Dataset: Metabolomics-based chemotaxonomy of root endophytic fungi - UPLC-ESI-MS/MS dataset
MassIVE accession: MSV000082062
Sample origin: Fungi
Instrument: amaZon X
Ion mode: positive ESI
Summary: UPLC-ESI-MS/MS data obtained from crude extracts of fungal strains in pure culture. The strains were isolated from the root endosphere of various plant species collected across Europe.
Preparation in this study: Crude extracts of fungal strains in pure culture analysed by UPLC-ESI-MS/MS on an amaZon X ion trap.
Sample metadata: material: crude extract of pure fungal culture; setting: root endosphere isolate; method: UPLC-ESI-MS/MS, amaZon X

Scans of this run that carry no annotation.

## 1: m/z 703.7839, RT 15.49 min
685.3917 = 100, 569.1425 = 88, 418.8946 = 77, 424.0536 = 46, 423.2068 = 46, 570.3209 = 39, 450.1360 = 39, 683.9594 = 39, 684.2338 = 38, 395.1153 = 36, 686.5092 = 35, 390.9984 = 30, 282.0527 = 30, 419.7719 = 28, 578.2738 = 27, 684.4265 = 27, 657.3434 = 27, 276.9909 = 26, 388.9065 = 25, 436.1468 = 25, 542.3340 = 23, 412.9905 = 23, 504.1023 = 23, 234.0530 = 22, 503.0236 = 22, 631.6161 = 21, 215.0531 = 21, 572.3804 = 21, 368.9050 = 21, 283.2715 = 21, 559.3970 = 19, 673.3508 = 18, 326.0528 = 18, 646.4279 = 18, 328.9279 = 18, 284.9979 = 17

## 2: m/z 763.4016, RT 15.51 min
682.3275 = 100, 548.1229 = 55, 547.2067 = 41, 683.3964 = 34, 682.0529 = 31, 716.3971 = 29, 530.0210 = 29, 681.4017 = 28, 744.5616 = 27, 481.0147 = 27, 529.0201 = 26, 530.2358 = 24, 761.5092 = 23, 682.8381 = 22, 664.1191 = 22, 549.1892 = 20, 548.3900 = 19, 531.3252 = 18, 546.7413 = 18, 413.2015 = 18, 681.7856 = 17, 498.1470 = 17, 583.3992 = 16, 745.4998 = 15, 532.1801 = 15, 733.6294 = 15, 270.8968 = 15, 731.5172 = 15, 663.3480 = 14, 725.4601 = 14, 707.4910 = 13, 531.0766 = 13, 547.3508 = 12, 632.4239 = 11, 599.0219 = 11, 684.2095 = 11

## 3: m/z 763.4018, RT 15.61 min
556.1157 = 100, 750.1782 = 89, 517.1162 = 88, 745.3973 = 81, 682.3495 = 61, 727.4787 = 59, 696.2410 = 56, 663.4904 = 55, 410.9590 = 54, 542.1780 = 54, 679.4594 = 53, 605.2725 = 52, 703.4597 = 45, 622.4599 = 43, 487.0846 = 39, 254.9917 = 36, 548.4210 = 34, 746.5966 = 30, 664.3982 = 29, 683.3348 = 27, 483.1152 = 26, 621.6469 = 26, 498.2715 = 26, 500.2090 = 26, 725.4277 = 21, 533.2086 = 20, 744.6138 = 19, 627.4886 = 18, 467.1777 = 17, 511.1772 = 13, 386.0206 = 13, 662.1739 = 10, 635.2053 = 6, 569.1415 = 6, 719.4375 = 6, 640.0175 = 6

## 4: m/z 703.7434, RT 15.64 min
684.4244 = 100, 685.4039 = 67, 686.4242 = 42, 406.9904 = 38, 362.9280 = 22, 396.1188 = 20, 573.2579 = 19, 623.2727 = 19, 635.3375 = 19, 684.1815 = 19, 636.3111 = 18, 423.2406 = 17, 424.1842 = 17, 451.2240 = 17, 579.1467 = 16, 470.1958 = 15, 613.2407 = 14, 468.2091 = 12, 658.0526 = 12, 538.2720 = 11, 490.2407 = 11, 554.3353 = 9, 371.0526 = 9, 581.2091 = 9, 285.1471 = 9, 621.3259 = 8, 536.9902 = 8, 686.5710 = 8, 239.1157 = 8, 675.3657 = 8, 670.3986 = 7, 564.2091 = 7, 389.2113 = 7, 687.4266 = 7, 532.9899 = 6, 442.9587 = 6

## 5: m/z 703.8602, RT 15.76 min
569.2466 = 100, 418.9766 = 60, 262.8992 = 21, 395.1098 = 19, 570.2916 = 16, 685.3533 = 10, 396.2209 = 7, 621.2599 = 6, 701.4988 = 5, 684.4496 = 5, 286.9284 = 4, 435.0475 = 4, 356.9294 = 3, 685.6127 = 3, 622.2437 = 3, 403.0532 = 2, 559.1159 = 2, 554.1469 = 2, 620.2114 = 2, 578.2094 = 2, 419.9651 = 2, 661.9286 = 2, 397.2245 = 2

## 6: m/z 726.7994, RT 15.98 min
681.3591 = 100, 682.3271 = 28, 680.9318 = 21, 657.5222 = 11, 561.2251 = 11, 518.3445 = 9, 642.5236 = 9, 641.3237 = 9, 545.2849 = 8, 258.8818 = 8, 314.9283 = 8, 663.2875 = 7, 588.3080 = 7, 384.0533 = 7, 680.4609 = 6, 508.9155 = 6, 709.4631 = 6, 577.6469 = 6, 543.1781 = 6, 268.0532 = 5, 624.3967 = 5, 493.2057 = 5, 413.2094 = 5, 664.3346 = 5, 643.4282 = 5, 548.1466 = 4, 613.3972 = 4, 547.2118 = 4, 303.8965 = 4, 681.0039 = 4, 471.2096 = 4, 708.4904 = 3, 336.8668 = 3, 560.8669 = 3, 331.0841 = 3, 415.1152 = 3

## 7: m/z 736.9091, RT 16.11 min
538.3985 = 100, 556.3944 = 61, 539.4358 = 42, 574.3501 = 36, 456.1961 = 33, 276.0981 = 31, 474.2251 = 26, 557.3721 = 24, 480.1700 = 19, 558.3944 = 17, 575.3911 = 14, 280.1509 = 13, 277.1076 = 9, 498.2311 = 8, 457.1941 = 7, 540.4491 = 7, 510.3912 = 7, 654.3167 = 7, 481.1501 = 6, 259.0836 = 6, 394.2125 = 5, 235.9493 = 5, 475.1710 = 5, 480.4563 = 4, 499.2397 = 4, 294.1699 = 4, 281.1530 = 4, 574.6936 = 3, 274.0851 = 3, 308.1155 = 3, 245.1876 = 3, 718.4529 = 3, 492.3658 = 3, 545.0454 = 2, 558.0995 = 2, 559.4396 = 2

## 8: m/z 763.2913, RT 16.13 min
682.3060 = 100, 482.2382 = 84, 480.1635 = 77, 500.1230 = 54, 683.3281 = 40, 761.5724 = 39, 483.0710 = 36, 235.9824 = 35, 348.0219 = 31, 556.6467 = 30, 514.2132 = 26, 455.3043 = 25, 260.8346 = 21, 753.8671 = 19, 298.0842 = 19, 542.0845 = 17, 726.4283 = 16, 601.2723 = 16, 496.0851 = 15, 478.8664 = 14, 291.0845 = 14, 743.3347 = 13, 679.8047 = 13, 498.2952 = 13, 701.3978 = 12, 253.0217 = 12, 481.1148 = 12, 746.6823 = 11, 719.4901 = 11, 684.4280 = 11, 647.3973 = 11, 746.3342 = 10, 681.5882 = 9, 623.3032 = 9, 680.1749 = 9, 661.2100 = 9

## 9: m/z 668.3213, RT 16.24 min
587.3346 = 100, 586.3488 = 51, 588.2657 = 14, 286.9233 = 3, 419.9280 = 2, 589.5126 = 2, 663.7093 = 2, 651.5532 = 2, 638.2408 = 2

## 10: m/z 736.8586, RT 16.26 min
538.3957 = 100, 480.2037 = 93, 556.3740 = 71, 456.1797 = 65, 654.3186 = 34, 539.4224 = 34, 574.2932 = 31, 557.5020 = 27, 474.1796 = 25, 276.1925 = 24, 457.2234 = 22, 718.3982 = 22, 655.1967 = 21, 280.0529 = 20, 263.1147 = 19, 559.3225 = 19, 259.0996 = 19, 556.0736 = 18, 458.0847 = 14, 616.3365 = 12, 365.9593 = 12, 528.3966 = 12, 481.1345 = 11, 540.3518 = 10, 656.2369 = 10, 691.4134 = 9, 735.2446 = 9, 498.3351 = 9, 589.2095 = 9, 275.9282 = 8, 220.0843 = 8, 341.1476 = 8, 717.3074 = 8, 551.3045 = 7, 210.9906 = 7, 393.0844 = 7

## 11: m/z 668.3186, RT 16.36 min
587.3455 = 100, 588.2750 = 83, 586.2720 = 78, 649.2722 = 66, 503.1779 = 65, 434.9282 = 60, 342.9907 = 58, 513.1466 = 57, 419.1781 = 55, 534.1466 = 54, 251.1470 = 45, 456.1794 = 43, 497.2095 = 40, 386.0843 = 40, 303.9594 = 38, 409.1155 = 37, 650.5895 = 33, 588.5337 = 31, 359.0215 = 27, 614.5840 = 26, 642.4276 = 25, 557.0220 = 24, 469.0213 = 23, 393.9589 = 20, 566.2408 = 19, 635.2713 = 18, 385.2077 = 12, 589.2709 = 12, 198.9650 = 11, 553.2704 = 10, 433.0520 = 8, 650.3288 = 7, 605.3920 = 6, 311.0475 = 6, 560.3920 = 5, 450.1113 = 5

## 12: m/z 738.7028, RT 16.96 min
558.4481 = 100, 276.1004 = 48, 559.4276 = 40, 576.4448 = 34, 560.4560 = 22, 259.1108 = 19, 577.3714 = 15, 300.1582 = 7, 395.9940 = 6, 561.4048 = 6, 260.1649 = 5, 277.1377 = 4, 396.1498 = 3, 698.0951 = 2, 294.0286 = 2, 547.2195 = 2, 278.0264 = 2

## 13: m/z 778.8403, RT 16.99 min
496.1939 = 100, 598.4371 = 44, 760.5406 = 41, 524.1750 = 34, 616.5033 = 33, 599.4723 = 30, 497.1371 = 29, 617.4521 = 23, 659.4842 = 18, 506.1254 = 18, 348.0522 = 12, 507.1413 = 12, 691.2119 = 11, 402.1474 = 10, 770.9047 = 9, 578.4243 = 8, 399.0218 = 8, 721.2722 = 8, 676.4597 = 7, 660.4392 = 7, 761.4969 = 6, 364.8822 = 6, 733.7442 = 6, 747.3970 = 6, 615.3974 = 6, 493.0561 = 6, 450.9601 = 6, 479.1133 = 6, 287.9599 = 5, 349.1941 = 5, 698.1157 = 5, 697.2231 = 5, 666.2404 = 5, 423.3343 = 5, 502.2404 = 5, 658.5535 = 5

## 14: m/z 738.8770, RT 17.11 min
558.4225 = 100, 559.4725 = 39, 276.1685 = 39, 576.3917 = 38, 560.3525 = 21, 259.1032 = 19, 577.3565 = 13, 300.0740 = 10, 560.5356 = 9, 396.0747 = 8, 277.1029 = 8, 561.6521 = 5, 294.1239 = 5, 260.1741 = 4, 278.2109 = 3, 396.2722 = 2, 261.1713 = 2, 397.1279 = 2

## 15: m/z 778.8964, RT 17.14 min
496.1372 = 100, 760.5159 = 51, 598.5452 = 35, 616.3431 = 33, 617.4956 = 25, 497.1137 = 23, 463.2112 = 14, 581.3190 = 13, 761.5540 = 11, 506.1690 = 11, 599.4994 = 11, 659.5835 = 10, 478.1644 = 10, 696.5131 = 9, 554.1155 = 8, 755.2100 = 7, 507.3034 = 7, 660.4666 = 6, 760.9678 = 6, 580.2297 = 6, 524.1107 = 5, 744.3032 = 5, 558.3151 = 5, 659.3076 = 5, 746.3655 = 4, 761.3083 = 4, 688.1481 = 4, 685.0224 = 4, 661.3026 = 4, 762.5145 = 4, 549.3491 = 3, 615.3031 = 3, 691.7410 = 3, 525.1248 = 3, 643.0539 = 3, 334.8337 = 3

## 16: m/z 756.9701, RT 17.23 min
738.5539 = 100, 739.4809 = 45, 576.4117 = 31, 577.4618 = 11, 558.3522 = 4, 559.4741 = 2

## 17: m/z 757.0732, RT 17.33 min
738.5320 = 100, 739.4683 = 44, 576.4092 = 25, 577.4210 = 12, 740.5106 = 4, 737.5912 = 3, 558.6102 = 3, 559.4805 = 2, 576.8394 = 2

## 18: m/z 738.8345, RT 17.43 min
558.4333 = 100, 576.4384 = 42, 559.4178 = 39, 276.0854 = 37, 560.4173 = 32, 577.4529 = 15, 259.1971 = 14, 396.1816 = 11, 277.1422 = 10, 561.4072 = 7, 546.2285 = 7, 300.0344 = 6, 295.2131 = 6, 340.0531 = 4, 455.9266 = 3, 294.1034 = 3, 397.0843 = 3, 297.9906 = 3, 492.3343 = 3, 577.1475 = 3, 247.0846 = 3, 717.8966 = 2

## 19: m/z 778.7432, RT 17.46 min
616.3060 = 100, 761.5861 = 96, 664.1780 = 83, 496.1779 = 73, 441.0845 = 70, 759.0880 = 48, 639.3032 = 47, 502.2717 = 46, 760.6342 = 40, 571.0548 = 40, 758.8971 = 38, 418.0223 = 37, 627.6776 = 37, 497.1776 = 36, 632.3654 = 32, 524.3911 = 30, 522.2402 = 28, 598.0525 = 26, 494.2405 = 22, 692.5537 = 20, 700.2799 = 20, 573.3771 = 18, 524.1452 = 13, 637.2587 = 12, 616.5694 = 11, 597.3329 = 11, 732.1454 = 11, 252.7358 = 9, 349.0178 = 8, 496.4096 = 7, 507.0791 = 6, 578.3925 = 6, 463.1667 = 3

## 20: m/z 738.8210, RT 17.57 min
558.4351 = 100, 276.0739 = 34, 559.3511 = 28, 576.3085 = 22, 577.3253 = 21, 259.0341 = 20, 561.4801 = 18, 560.4351 = 17, 277.1599 = 15, 294.1047 = 12, 560.2350 = 11, 312.8031 = 9, 300.0704 = 9, 338.2420 = 9, 397.0531 = 6, 576.0232 = 6, 396.3040 = 5, 254.9287 = 5, 576.6888 = 5, 260.0004 = 5, 260.1488 = 4, 342.0845 = 4, 546.5526 = 3, 478.0528 = 3, 539.3135 = 3, 534.4691 = 3, 295.1155 = 3, 579.5212 = 3, 692.9597 = 2

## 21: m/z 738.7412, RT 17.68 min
558.3916 = 100, 559.4017 = 66, 561.4874 = 56, 276.2554 = 43, 560.5630 = 28, 338.1185 = 24, 258.9912 = 19, 577.3159 = 18, 544.1492 = 17, 655.3655 = 16, 382.0531 = 16, 538.2410 = 15, 456.2719 = 15, 294.0775 = 14, 697.7735 = 14, 576.4164 = 13, 722.5217 = 12, 667.1469 = 12, 693.2413 = 11, 340.2416 = 10, 366.2733 = 10, 276.9631 = 9, 396.3358 = 9, 299.9594 = 9, 576.7493 = 5, 305.0203 = 5, 260.0368 = 5, 539.5830 = 5, 397.2083 = 4, 304.0211 = 4, 277.1881 = 4, 247.0811 = 2
